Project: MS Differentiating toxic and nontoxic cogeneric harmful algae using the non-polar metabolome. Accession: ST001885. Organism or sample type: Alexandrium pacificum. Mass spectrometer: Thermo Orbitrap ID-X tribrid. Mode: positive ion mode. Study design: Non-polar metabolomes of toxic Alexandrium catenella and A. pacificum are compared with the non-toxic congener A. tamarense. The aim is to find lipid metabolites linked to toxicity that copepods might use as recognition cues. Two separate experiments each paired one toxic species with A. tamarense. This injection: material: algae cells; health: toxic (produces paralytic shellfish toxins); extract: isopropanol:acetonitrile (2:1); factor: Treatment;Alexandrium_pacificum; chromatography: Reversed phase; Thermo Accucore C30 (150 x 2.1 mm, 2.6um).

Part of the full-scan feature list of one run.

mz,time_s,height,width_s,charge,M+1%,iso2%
396.238,54,5.5e5,7,-,-,-
432.259,54,4.0e6,9,1,19,-
458.275,54,2.8e6,11,-,-,-
372.274,54,2.5e6,13,1,22,-
474.306,54,2.2e6,16,-,-,-
171.149,54,2.2e6,3,-,-,-
402.285,54,2.0e6,19,-,-,-
428.264,54,2.0e6,11,1,24,-
518.332,54,1.5e6,17,-,-,-
398.254,54,1.3e6,11,-,-,-
530.296,54,1.2e6,12,1,27,-
434.275,54,1.2e6,12,-,-,-
609.436,54,1.1e6,6,1,35,-
281.175,54,1.0e6,9,-,-,-
355.212,54,9.9e5,11,-,-,-
544.312,54,9.6e5,11,-,-,-
346.259,54,9.3e5,9,-,-,-
492.280,54,8.1e5,13,-,-,-
618.348,54,7.1e5,16,-,-,-
343.231,54,5.7e5,7,-,-,-
586.322,54,5.5e5,12,-,-,-
307.190,54,5.3e5,12,-,-,-
492.317,54,5.2e5,10,-,-,-
285.170,55,1.5e6,8,-,-,-
546.327,56,1.1e6,17,1,39,-
389.273,56,8.5e5,10,-,-,-
227.164,56,8.3e5,4,-,-,-
209.154,56,7.4e5,7,-,-,-
357.227,56,5.4e5,9,-,-,-
460.290,56,3.7e6,8,1,29,-
432.295,56,3.6e6,4,1,26,-
316.248,56,3.1e6,4,1,19,-
253.180,56,9.8e5,6,-,-,-
360.274,56,9.0e5,13,-,-,-
369.227,56,8.3e5,6,-,-,-
272.222,56,6.9e5,4,-,-,-
288.217,56,6.1e5,6,-,-,-
403.288,56,5.7e5,6,-,-,-
491.304,56,5.6e5,13,-,-,-
247.169,56,5.3e5,4,-,-,-
400.269,57,2.7e6,10,1,22,-
358.259,57,2.2e6,15,-,-,-
488.285,57,2.0e6,11,-,-,-
414.285,57,1.9e6,18,-,-,-
271.190,57,1.6e6,4,1,18,-
532.312,57,1.4e6,16,-,-,-
398.290,57,1.0e6,14,1,39,-
528.317,57,9.9e5,13,-,-,-
574.359,57,9.8e5,19,-,-,-
405.268,57,9.1e5,9,-,-,-
426.285,57,8.7e5,17,-,-,-
498.306,57,8.5e5,16,-,-,-
542.332,57,8.1e5,14,-,-,-
562.322,57,7.7e5,16,-,-,-
380.228,57,7.0e5,3,-,-,-
476.322,57,6.8e5,16,-,-,-
440.301,57,6.5e5,17,-,-,-
604.333,57,6.5e5,10,-,-,-
459.278,57,5.9e5,10,-,-,-
572.307,57,5.6e5,9,-,-,-
542.296,57,5.5e5,10,-,-,-
353.196,57,5.4e5,9,-,-,-
606.348,57,5.4e5,10,-,-,-
235.169,57,5.3e5,13,-,-,-
328.248,57,4.0e6,5,1,23,-
430.280,57,3.6e6,12,-,-,-
408.259,57,2.9e6,3,1,16,-
283.190,57,2.2e6,6,1,17,-
472.290,57,2.1e6,11,1,25,-
416.301,57,2.0e6,16,-,-,-
428.301,57,2.0e6,18,1,28,-
486.306,57,1.9e6,13,1,29,-
462.306,57,1.4e6,11,-,-,-
295.190,57,1.1e6,8,-,-,-
484.290,57,1.1e6,11,-,-,-
412.269,57,1.0e6,9,1,26,-
531.280,57,1.0e6,3,-,-,-
590.353,57,8.5e5,17,-,-,-
327.217,57,7.8e5,14,-,-,-
279.196,57,7.5e5,9,-,-,-
475.309,57,6.5e5,14,-,-,-
618.385,57,6.4e5,18,-,-,-
553.262,58,1.2e6,4,-,-,-
265.180,58,8.1e5,9,-,-,-
329.196,58,8.1e5,5,-,-,-
588.338,58,7.8e5,14,-,-,-
1049.771,58,5.7e5,3,1,47,-
685.444,59,1.3e6,4,1,54,32
550.335,59,1.2e6,3,1,34,-
376.269,59,9.4e5,6,-,-,-
666.494,59,5.6e5,3,-,-,-
632.400,59,5.3e5,7,-,-,-
448.290,59,2.2e6,8,1,28,-
286.238,59,2.2e6,3,1,15,-
588.374,59,2.0e6,3,1,26,-
573.411,59,1.9e6,4,1,34,-
241.180,59,1.8e6,3,-,-,-
223.169,59,1.7e6,3,-,-,-
458.311,59,1.7e6,18,1,36,-
516.317,59,1.6e6,15,1,33,-
